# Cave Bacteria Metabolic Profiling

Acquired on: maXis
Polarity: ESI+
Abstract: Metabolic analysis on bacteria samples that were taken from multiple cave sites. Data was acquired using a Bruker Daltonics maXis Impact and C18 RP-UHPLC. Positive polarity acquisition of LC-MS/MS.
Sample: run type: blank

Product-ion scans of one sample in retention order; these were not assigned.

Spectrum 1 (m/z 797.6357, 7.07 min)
351.2477|100.0
469.3757|97.4
470.3784|25.3
287.1765|20.6
349.2371|14.3
353.2648|12.6
351.1985|10.4
349.2669|10.2
304.2659|9.3
349.8831|8.0
355.1438|7.7
352.2220|7.6
331.1089|7.2
347.2962|7.2
234.2679|6.9
350.2664|6.6
354.1720|6.6
377.2648|6.2
395.1548|6.2
349.3007|6.1
507.3541|6.0
349.0507|5.8

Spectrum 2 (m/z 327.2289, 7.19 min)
327.2298|100.0
121.1039|15.4
159.9291|15.0
285.2789|15.0
147.1270|14.4
215.2012|13.8
325.3401|13.0
169.0498|12.5
178.1183|12.3
325.2541|12.1
278.9175|11.9
198.1449|11.5
158.9652|11.1
215.8929|10.5
217.8806|10.5
230.2241|10.3
281.0728|10.3
311.8514|10.1
145.9839|9.9
128.9623|9.7
283.1327|9.7
98.9613|9.5

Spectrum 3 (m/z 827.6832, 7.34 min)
469.3777|100.0
470.3760|33.3
381.2977|12.7
373.2307|9.9
383.2994|9.0
287.1722|8.4
152.0105|7.7
377.2120|7.5
468.4004|7.4
146.0919|7.3
470.4583|7.0
385.2379|6.8
365.2669|6.6
104.9722|6.5
373.3536|6.5
381.3774|6.5
437.1897|6.5
471.3761|6.5
161.0170|6.3
340.7927|6.1
133.0780|5.9
441.2747|5.9

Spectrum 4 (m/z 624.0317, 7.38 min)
622.0293|100.0
540.0056|16.7
477.9904|6.1
393.9720|5.6
624.0318|4.3

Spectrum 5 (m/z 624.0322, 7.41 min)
622.0287|100.0
540.0060|15.3
477.9899|6.7
558.0157|5.4
455.9853|5.3
475.9928|4.9

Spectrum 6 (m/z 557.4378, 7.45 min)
557.4407|100.0
298.8716|14.4
478.9825|13.7
465.7544|13.0
242.8457|12.4
267.0685|12.2
112.0592|12.0
184.8959|11.3
158.9652|11.1
114.0925|10.9
395.3301|10.0
304.8357|9.8
287.0123|9.6
364.9101|9.4
385.1913|9.4
207.0195|9.3
212.0693|9.3
301.2129|9.3
225.0836|9.1
230.1607|9.1
265.2622|9.1
443.1874|9.1

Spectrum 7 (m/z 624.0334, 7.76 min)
622.0298|100.0
540.0051|11.8
477.9885|6.8
393.9706|4.4
558.0140|4.0

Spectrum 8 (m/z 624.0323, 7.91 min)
622.0289|100.0
540.0047|13.4
558.0150|5.5
477.9878|5.1
393.9702|5.0
475.9923|4.0

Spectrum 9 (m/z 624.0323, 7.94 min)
622.0292|100.0
540.0056|15.2
477.9885|7.4
393.9701|4.7
558.0147|4.3
475.9952|4.1

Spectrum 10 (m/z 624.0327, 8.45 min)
622.0289|100.0
540.0051|12.8
477.9889|5.2
558.0150|5.2

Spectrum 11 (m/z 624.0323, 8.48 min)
622.0288|100.0
540.0046|11.6
477.9885|4.6

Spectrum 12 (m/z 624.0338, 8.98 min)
622.0291|100.0
540.0063|12.7
477.9887|6.1
558.0156|5.2

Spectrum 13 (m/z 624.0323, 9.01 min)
622.0290|100.0
540.0044|11.6
477.9883|5.3
558.0166|5.0

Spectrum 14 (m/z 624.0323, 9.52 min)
622.0291|100.0
540.0057|10.7
477.9886|5.8

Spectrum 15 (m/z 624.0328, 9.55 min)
622.0289|100.0
540.0041|14.0
477.9885|5.1
558.0156|4.1

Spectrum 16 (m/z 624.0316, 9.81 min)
622.0289|100.0
540.0060|10.8
477.9879|4.6

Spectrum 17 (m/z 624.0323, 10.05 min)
622.0292|100.0
540.0062|11.8
477.9875|5.3

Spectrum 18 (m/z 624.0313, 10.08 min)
622.0292|100.0
540.0056|13.2
477.9879|5.6

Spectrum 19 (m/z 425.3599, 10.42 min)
425.3596|100.0
337.1803|13.1
361.2358|13.1
259.0889|12.4
120.9353|11.5
367.1306|11.1
146.0078|10.9
239.0011|10.6
309.1855|10.6
227.9643|10.4
153.1252|9.8
223.0571|9.5
293.2077|9.5
216.9043|9.3
329.7899|9.3
423.1930|9.3
103.0079|9.1
187.9272|9.1
183.0139|8.9
224.1658|8.9
149.0498|8.4
181.0455|8.4

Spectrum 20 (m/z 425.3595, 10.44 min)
425.3602|100.0
371.1663|18.8
367.1412|10.5
315.1912|10.4
199.0327|10.2
281.1558|10.2
324.3177|10.2
122.1077|9.9
385.2105|9.9
118.0887|9.7
184.9850|9.6
190.9997|9.4
201.0287|9.4
264.8510|9.4
403.1627|9.4
135.0088|9.1
167.0115|8.9
149.0401|8.8
180.0359|8.8
423.2666|8.8
282.2133|8.6
183.0489|8.4

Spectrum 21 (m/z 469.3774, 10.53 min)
469.3773|100.0
287.1730|41.7
466.5305|9.5
104.9698|9.3
288.1792|8.9
287.2343|6.0
343.8154|5.6
153.0243|5.5
175.0382|5.2
233.0493|5.1
269.0794|5.1
346.2449|5.1
255.0509|5.0
194.1248|4.8
104.9884|4.7
176.9817|4.7
235.0991|4.6
142.9471|4.5
329.1620|4.5
145.9189|4.4
301.1365|4.4
373.2304|4.4

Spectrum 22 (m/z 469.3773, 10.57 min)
469.3777|100.0
287.1735|58.2
288.1787|12.9
104.9687|9.9
467.5293|8.3
426.2242|7.5
168.0482|7.3
405.1078|7.3
184.9740|6.8
405.2478|6.6
433.7050|6.5
452.4909|6.2
407.9935|6.1
287.2241|6.0
211.0224|5.8
282.8748|5.8
421.2690|5.7
237.1795|5.5
241.0675|5.4
301.1469|5.4
331.1014|5.4
136.9906|5.3

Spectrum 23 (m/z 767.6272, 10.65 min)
321.2389|100.0
469.3764|59.3
322.2415|31.5
470.3818|14.2
323.2227|10.8
287.1745|6.2
319.2213|5.5
443.1947|4.1

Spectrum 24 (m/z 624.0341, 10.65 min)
622.0294|100.0
540.0046|14.1
558.0149|5.0
477.9881|4.7
475.9927|4.0

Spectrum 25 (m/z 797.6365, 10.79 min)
351.2496|100.0
469.3764|71.0
352.2525|23.4
470.3803|20.8
305.2444|12.8
287.1731|11.9
349.2682|5.5
349.2341|5.0

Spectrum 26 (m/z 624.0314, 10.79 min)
622.0287|100.0
540.0054|13.0
477.9864|5.7
393.9697|4.1

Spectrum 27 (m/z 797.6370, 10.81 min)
351.2500|100.0
469.3773|61.2
352.2530|25.5
470.3797|17.6
287.1740|10.5
305.2453|10.3

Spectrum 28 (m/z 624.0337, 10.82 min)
622.0286|100.0
540.0050|11.6
558.0150|4.9
477.9877|4.0

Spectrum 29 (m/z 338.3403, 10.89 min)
338.3412|100.0
149.1311|15.1
156.0909|13.9
191.1808|13.4
164.9319|11.9
123.1200|11.7
139.1112|11.7
95.0884|11.6
114.1305|11.6
170.1625|11.6
255.2126|11.0
114.0880|10.6
169.9837|10.5
316.2221|10.5
171.1207|10.3
165.1668|10.1
157.0160|9.9
121.1040|9.7
260.2000|9.7
296.2936|9.7
122.1053|9.5
157.9665|9.5

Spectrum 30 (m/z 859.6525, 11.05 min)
413.2650|100.0
414.2668|19.4
469.3781|19.0
301.1390|8.0
415.2711|6.4
470.3797|5.4
287.1705|4.5
